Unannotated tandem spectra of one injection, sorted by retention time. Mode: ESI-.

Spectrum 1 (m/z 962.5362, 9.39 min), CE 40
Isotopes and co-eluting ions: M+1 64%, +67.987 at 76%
705.3141 [38]
465.6906 [39]
301.0008 [72]
125.8931 [41]
112.9860 [100]
79.9197 [32]

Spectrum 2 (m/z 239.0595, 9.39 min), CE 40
223.0281 [100]
223.0050 [4]
222.9930 [3]
213.7575 [3]
206.9994 [3]
149.0106 [3]
112.9859 [3]
102.9557 [33]
91.0208 [8]
74.9895 [5]

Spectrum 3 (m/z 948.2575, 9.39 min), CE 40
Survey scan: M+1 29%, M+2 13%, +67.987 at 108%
529.2085 [59]
349.6772 [55]
301.0048 [100]
300.9721 [74]

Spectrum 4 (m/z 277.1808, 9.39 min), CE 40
277.1844 [100]
256.9865 [7]
233.1907 [25]
233.1646 [4]
228.9903 [5]
205.1606 [4]
192.9916 [7]
191.0720 [4]
188.9985 [6]
147.0821 [10]

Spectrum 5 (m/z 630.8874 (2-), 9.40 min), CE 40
1179.8472 [15]
301.0083 [15]
300.9781 [17]
279.2328 [31]
271.6179 [12]
216.7170 [100]
171.1015 [25]
121.3090 [11]
110.9738 [13]
107.5197 [12]

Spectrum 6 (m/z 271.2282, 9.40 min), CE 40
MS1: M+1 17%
271.2280 [100]
250.9968 [7]
230.9896 [5]
225.2223 [45]
223.2086 [3]
211.0008 [4]
204.9904 [5]
202.9939 [5]
116.9956 [4]

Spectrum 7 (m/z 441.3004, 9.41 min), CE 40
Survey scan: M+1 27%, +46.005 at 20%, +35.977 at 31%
441.3042 [100]
397.3135 [23]
304.9114 [52]
301.0048 [79]
300.9626 [20]
174.9556 [66]
149.0611 [12]
146.9620 [37]
109.0660 [44]
96.9596 [11]

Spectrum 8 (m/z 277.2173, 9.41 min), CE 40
277.2211 [100]
256.9845 [2]
233.1906 [15]
228.9907 [2]
214.1319 [4]
214.1061 [20]
192.9918 [5]
188.9977 [3]
147.0824 [5]
146.0829 [5]

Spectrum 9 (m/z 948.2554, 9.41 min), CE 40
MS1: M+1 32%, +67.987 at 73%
712.5092 [35]
641.9725 [9]
397.8840 [9]
397.4237 [9]
306.0827 [9]
300.9871 [100]
268.8653 [9]
159.1223 [12]
124.8533 [10]

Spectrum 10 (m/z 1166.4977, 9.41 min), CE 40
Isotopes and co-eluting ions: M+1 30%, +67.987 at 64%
791.4568 [17]
710.8527 [42]
473.5340 [16]
366.1127 [19]
363.8121 [15]
362.3043 [16]
300.9951 [100]
297.9890 [15]
112.9857 [28]

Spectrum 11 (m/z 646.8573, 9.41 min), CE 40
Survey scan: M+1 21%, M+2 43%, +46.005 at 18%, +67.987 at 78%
300.9905 [100]
131.6698 [11]
128.0036 [11]
122.7509 [12]
117.9636 [12]
72.4305 [10]
62.5267 [31]
50.4851 [10]
50.1909 [9]

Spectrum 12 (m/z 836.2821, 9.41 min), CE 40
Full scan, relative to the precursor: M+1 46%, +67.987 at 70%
475.2764 [16]
376.7097 [17]
301.0101 [17]
300.9770 [32]
233.1011 [15]
216.2196 [43]
216.1931 [100]
164.8461 [15]

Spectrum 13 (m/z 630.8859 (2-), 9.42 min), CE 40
1038.5453 [28]
710.2849 [23]
710.1599 [33]
301.0091 [78]
300.9677 [48]
279.2324 [60]
171.1016 [100]
134.1350 [19]
112.9842 [23]
110.9741 [19]

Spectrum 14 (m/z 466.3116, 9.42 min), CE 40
300.9898 [7]
256.2359 [14]
255.2331 [100]
255.2046 [3]
241.2192 [6]
214.0775 [5]
214.0385 [15]
213.9990 [7]
210.0563 [8]
78.9578 [12]

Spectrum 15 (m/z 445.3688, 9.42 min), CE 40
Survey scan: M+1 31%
445.3687 [100]
300.9867 [2]
214.2005 [6]
123.0440 [79]
81.0334 [22]

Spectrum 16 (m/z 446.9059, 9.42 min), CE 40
310.9286 [4]
300.9926 [4]
242.9433 [27]
214.0578 [10]
174.9554 [62]
146.9603 [27]
124.0475 [36]
123.0441 [100]
82.0367 [8]
81.0334 [34]

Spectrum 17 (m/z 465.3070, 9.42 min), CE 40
351.2021 [9]
337.1837 [18]
323.1712 [8]
300.9783 [8]
255.2331 [100]
214.9668 [30]
214.9406 [20]
203.0833 [7]
163.0611 [7]
74.0240 [10]

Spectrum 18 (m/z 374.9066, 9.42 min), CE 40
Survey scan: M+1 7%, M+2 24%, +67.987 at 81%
359.0163 [6]
354.9987 [4]
300.9791 [27]
238.9314 [23]
179.9017 [3]
170.9454 [12]
112.9843 [23]
102.9557 [100]

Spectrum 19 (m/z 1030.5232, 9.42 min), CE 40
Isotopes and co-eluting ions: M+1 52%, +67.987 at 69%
709.9937 [30]
300.9787 [100]
266.3259 [14]
159.1238 [13]
112.9853 [29]

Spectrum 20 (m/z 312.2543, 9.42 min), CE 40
312.2584 [100]
300.9971 [37]
175.9587 [31]
174.9554 [20]
150.1005 [5]
149.0973 [7]
147.9649 [15]
146.9606 [19]
118.9657 [6]
74.0236 [94]

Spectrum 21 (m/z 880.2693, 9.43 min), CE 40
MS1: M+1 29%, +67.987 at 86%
693.1877 [6]
325.8797 [5]
300.9835 [25]
297.9331 [6]
213.8397 [100]
207.1537 [6]
169.8882 [5]
140.9702 [5]
108.0120 [6]
75.1059 [5]

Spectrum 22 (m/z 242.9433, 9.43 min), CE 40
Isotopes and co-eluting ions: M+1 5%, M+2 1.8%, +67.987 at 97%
174.9553 [100]
160.9763 [3]
146.9602 [74]
118.9651 [15]

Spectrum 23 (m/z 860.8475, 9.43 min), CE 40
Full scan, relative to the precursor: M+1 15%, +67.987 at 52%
710.4412 [29]
496.4435 [22]
311.6715 [23]
301.0177 [32]
300.9754 [100]
169.1819 [22]
81.9034 [22]

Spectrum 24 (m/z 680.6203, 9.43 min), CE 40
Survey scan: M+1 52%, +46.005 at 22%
680.6217 [100]
383.3600 [26]
337.3502 [38]
300.9848 [60]
253.2209 [8]
68.9075 [6]
68.0259 [7]
58.0884 [7]
56.0458 [6]
56.0300 [6]

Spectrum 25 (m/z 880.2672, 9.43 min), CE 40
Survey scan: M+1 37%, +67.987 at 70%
614.5018 [15]
351.7288 [17]
300.9874 [40]
297.8761 [17]
268.3339 [17]
226.0832 [16]
216.1444 [48]
216.1183 [100]
194.8792 [16]
173.2047 [17]

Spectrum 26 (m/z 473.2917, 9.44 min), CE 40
473.2970 [100]
458.3465 [15]
455.3202 [17]
300.9851 [64]
297.2460 [11]
175.0393 [82]
160.0177 [26]
134.0370 [12]
133.0281 [32]
123.0453 [7]

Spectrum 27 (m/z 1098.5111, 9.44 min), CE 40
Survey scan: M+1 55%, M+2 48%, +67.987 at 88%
709.9812 [33]
342.1240 [14]
300.9799 [100]
121.8661 [13]
112.9855 [20]
78.9381 [13]

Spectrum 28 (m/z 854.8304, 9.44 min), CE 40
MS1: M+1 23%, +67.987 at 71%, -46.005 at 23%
780.8694 [5]
667.4354 [6]
300.9946 [27]
213.3738 [100]
128.4498 [5]
66.6844 [4]
62.4620 [10]

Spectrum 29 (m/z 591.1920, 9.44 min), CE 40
455.2248 [10]
318.9572 [14]
300.9888 [100]
250.9666 [20]
248.9643 [27]
220.9845 [13]
152.9951 [57]
114.9894 [18]
112.9847 [66]
78.9586 [27]

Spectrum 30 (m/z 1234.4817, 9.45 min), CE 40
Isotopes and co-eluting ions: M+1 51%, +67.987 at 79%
710.4717 [20]
301.0038 [100]
300.9613 [37]
264.7971 [19]
248.9586 [20]
199.0801 [20]
119.0072 [17]
115.8829 [17]
113.0377 [18]
112.9837 [24]

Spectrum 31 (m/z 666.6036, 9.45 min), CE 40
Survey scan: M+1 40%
666.6068 [100]
323.3352 [28]
300.9934 [44]
287.9845 [13]
198.2050 [12]
184.8251 [12]
55.0573 [11]
51.0496 [13]

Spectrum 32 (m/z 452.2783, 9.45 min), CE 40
452.2792 [76]
300.9965 [15]
255.2331 [100]
248.9604 [22]
196.0401 [7]
180.9732 [10]
171.0079 [7]
152.9956 [4]
112.9846 [38]
78.9579 [30]

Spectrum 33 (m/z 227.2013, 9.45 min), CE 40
227.2016 [100]
206.9895 [4]
178.9932 [5]
163.0000 [4]
158.9777 [46]
142.9920 [5]
130.9826 [38]
114.9878 [9]
102.9878 [7]
86.9934 [5]

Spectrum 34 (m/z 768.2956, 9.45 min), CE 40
751.7214 [3]
735.9705 [4]
504.3195 [4]
301.0074 [4]
281.2477 [46]
280.2369 [43]
279.2331 [100]
235.1595 [3]
168.0434 [5]
78.9579 [15]

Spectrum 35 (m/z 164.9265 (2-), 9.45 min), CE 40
215.5126 [4]
215.4862 [3]
164.9263 [4]
149.0086 [100]
144.9893 [3]
136.9313 [18]
121.0282 [3]
116.9945 [4]
91.0206 [3]
74.9895 [4]

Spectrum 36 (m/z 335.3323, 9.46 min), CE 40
335.3321 [100]
314.9908 [8]
300.9980 [10]
300.9626 [3]
274.9953 [4]
214.7819 [38]
211.0000 [5]
134.0448 [3]

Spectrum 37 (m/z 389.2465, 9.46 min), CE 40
369.0103 [20]
253.2178 [100]
214.7982 [39]
214.7579 [89]
121.1611 [16]
92.9576 [17]
89.0237 [38]

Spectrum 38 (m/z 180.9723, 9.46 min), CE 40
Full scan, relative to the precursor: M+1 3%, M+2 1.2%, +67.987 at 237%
112.9845 [100]
101.0233 [2]
89.0234 [2]

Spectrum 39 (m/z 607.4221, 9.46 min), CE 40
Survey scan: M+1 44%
393.1769 [18]
300.9874 [100]
197.1533 [17]
186.1927 [18]

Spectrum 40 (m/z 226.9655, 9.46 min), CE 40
206.9897 [9]
178.9917 [13]
163.0003 [9]
158.9777 [100]
142.9919 [12]
140.9960 [5]
130.9827 [79]
114.9876 [16]
102.9886 [10]
86.9935 [10]

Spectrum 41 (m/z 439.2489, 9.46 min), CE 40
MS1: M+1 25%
439.2458 [100]
300.9910 [23]
220.0397 [7]
213.9699 [89]
192.0419 [34]
189.0576 [6]
166.9249 [6]
165.0206 [9]
131.9725 [7]
112.9858 [7]

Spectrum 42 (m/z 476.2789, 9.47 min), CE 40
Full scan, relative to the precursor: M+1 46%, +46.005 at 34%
476.2779 [100]
408.1839 [35]
340.2191 [46]
300.9850 [27]
279.2327 [60]
272.2348 [39]
226.2286 [28]
213.9883 [30]
213.9496 [50]
78.9579 [63]

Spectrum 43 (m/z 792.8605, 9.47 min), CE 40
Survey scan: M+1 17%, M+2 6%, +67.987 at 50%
543.2493 [30]
312.1838 [33]
301.0022 [100]
79.0854 [25]

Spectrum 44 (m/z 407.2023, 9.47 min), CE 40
359.1595 [11]
339.2951 [16]
339.2155 [80]
300.9775 [10]
277.2208 [9]
271.2279 [100]
225.2222 [46]
213.9848 [40]
160.9757 [21]
118.9663 [10]

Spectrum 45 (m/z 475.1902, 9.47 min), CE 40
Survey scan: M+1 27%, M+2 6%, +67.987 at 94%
407.1760 [79]
339.2153 [84]
300.9792 [21]
279.2358 [8]
271.2281 [100]
225.2222 [41]
174.9554 [23]
146.9598 [18]
118.9664 [6]
112.9850 [6]

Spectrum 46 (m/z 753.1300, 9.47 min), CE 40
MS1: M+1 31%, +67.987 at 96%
711.2489 [32]
400.6559 [20]
347.4194 [17]
301.0082 [100]
300.9660 [38]
252.1329 [15]
162.9642 [14]
159.0876 [18]
121.9125 [15]
112.9855 [27]

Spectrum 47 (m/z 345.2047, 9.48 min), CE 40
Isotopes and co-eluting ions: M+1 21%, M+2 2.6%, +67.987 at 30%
345.2047 [63]
301.0047 [3]
277.2173 [100]

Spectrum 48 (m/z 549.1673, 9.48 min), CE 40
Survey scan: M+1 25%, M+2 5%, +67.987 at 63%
413.1989 [5]
345.2047 [67]
301.0137 [3]
300.9730 [4]
277.2172 [43]
248.9633 [6]
213.9411 [27]
213.9165 [3]
180.9724 [12]
112.9846 [100]

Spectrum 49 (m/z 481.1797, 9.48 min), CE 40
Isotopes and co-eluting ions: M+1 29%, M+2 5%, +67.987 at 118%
413.1907 [3]
345.2048 [100]
300.9916 [13]
277.2175 [71]
256.2364 [49]
255.2327 [25]
180.9751 [5]
112.9845 [91]
78.9584 [4]

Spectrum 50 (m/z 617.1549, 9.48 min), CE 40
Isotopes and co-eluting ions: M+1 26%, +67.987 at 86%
422.4760 [15]
345.2084 [56]
300.9874 [91]
277.2203 [42]
248.9627 [17]
180.9732 [15]
112.9844 [100]
107.1211 [13]

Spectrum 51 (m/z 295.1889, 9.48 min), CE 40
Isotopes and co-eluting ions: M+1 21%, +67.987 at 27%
295.1902 [49]
227.2014 [100]
227.1778 [5]
226.9689 [3]
158.9778 [21]
130.9827 [12]
114.9876 [4]

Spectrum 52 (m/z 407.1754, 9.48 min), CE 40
407.1752 [100]
379.1814 [2]
359.1543 [5]
339.2850 [5]
339.2158 [25]
271.2278 [28]
225.2218 [13]
160.9764 [7]
146.9601 [2]
118.9653 [6]

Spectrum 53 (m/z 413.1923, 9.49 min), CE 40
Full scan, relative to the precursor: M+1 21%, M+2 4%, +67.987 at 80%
395.3210 [5]
345.2045 [100]
300.9762 [3]
277.2170 [71]
112.9844 [59]

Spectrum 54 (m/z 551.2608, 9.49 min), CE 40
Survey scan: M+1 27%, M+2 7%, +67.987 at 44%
483.2732 [90]
300.9900 [10]
255.2330 [100]
227.0334 [2]
152.9950 [12]
112.9851 [6]
78.9583 [5]

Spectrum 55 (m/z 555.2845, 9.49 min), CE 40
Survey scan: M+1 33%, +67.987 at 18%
555.2843 [100]
301.0042 [7]
225.0075 [11]
213.8339 [6]
213.8082 [23]
164.9857 [7]
152.9857 [4]
94.9796 [8]
80.9640 [29]
79.9562 [4]

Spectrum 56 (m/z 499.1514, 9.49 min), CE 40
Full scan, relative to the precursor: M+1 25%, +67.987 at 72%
363.1776 [7]
300.9905 [25]
295.1889 [59]
227.2010 [37]
226.9694 [12]
180.9740 [12]
158.9781 [20]
157.1779 [5]
130.9831 [5]
112.9844 [100]

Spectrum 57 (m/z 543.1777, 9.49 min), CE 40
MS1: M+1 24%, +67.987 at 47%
407.1735 [75]
390.3849 [8]
339.2155 [98]
300.9917 [28]
271.2279 [100]
225.2220 [42]
174.9553 [50]
160.9785 [9]
146.9618 [30]
112.9855 [23]

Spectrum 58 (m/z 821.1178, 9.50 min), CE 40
710.2253 [26]
350.8510 [13]
300.9952 [100]
279.2379 [23]
137.9125 [14]
72.9883 [11]

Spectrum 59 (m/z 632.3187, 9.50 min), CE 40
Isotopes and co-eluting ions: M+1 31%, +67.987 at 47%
350.6964 [30]
340.1521 [38]
300.9789 [86]
291.9180 [29]
288.1070 [36]
194.9630 [37]
112.9857 [100]

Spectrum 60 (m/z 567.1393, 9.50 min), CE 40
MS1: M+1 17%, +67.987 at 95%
301.0049 [30]
295.1890 [35]
294.9568 [21]
281.2491 [11]
248.9639 [21]
227.2004 [31]
226.9682 [17]
158.9774 [31]
130.9834 [13]
112.9845 [100]

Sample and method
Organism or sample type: Triticum aestivum
MS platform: Thermo Q Exactive HF-X Orbitrap
Sample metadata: extract: 80% methanol; material: grain; strain: Zhengmai 7698; method: negative polarity, C18; sample source: wheat grains; chromatography: Reversed phase; Thermo Hypersil GOLD C18 (100 x 2.1mm, 1.9um)
Dataset: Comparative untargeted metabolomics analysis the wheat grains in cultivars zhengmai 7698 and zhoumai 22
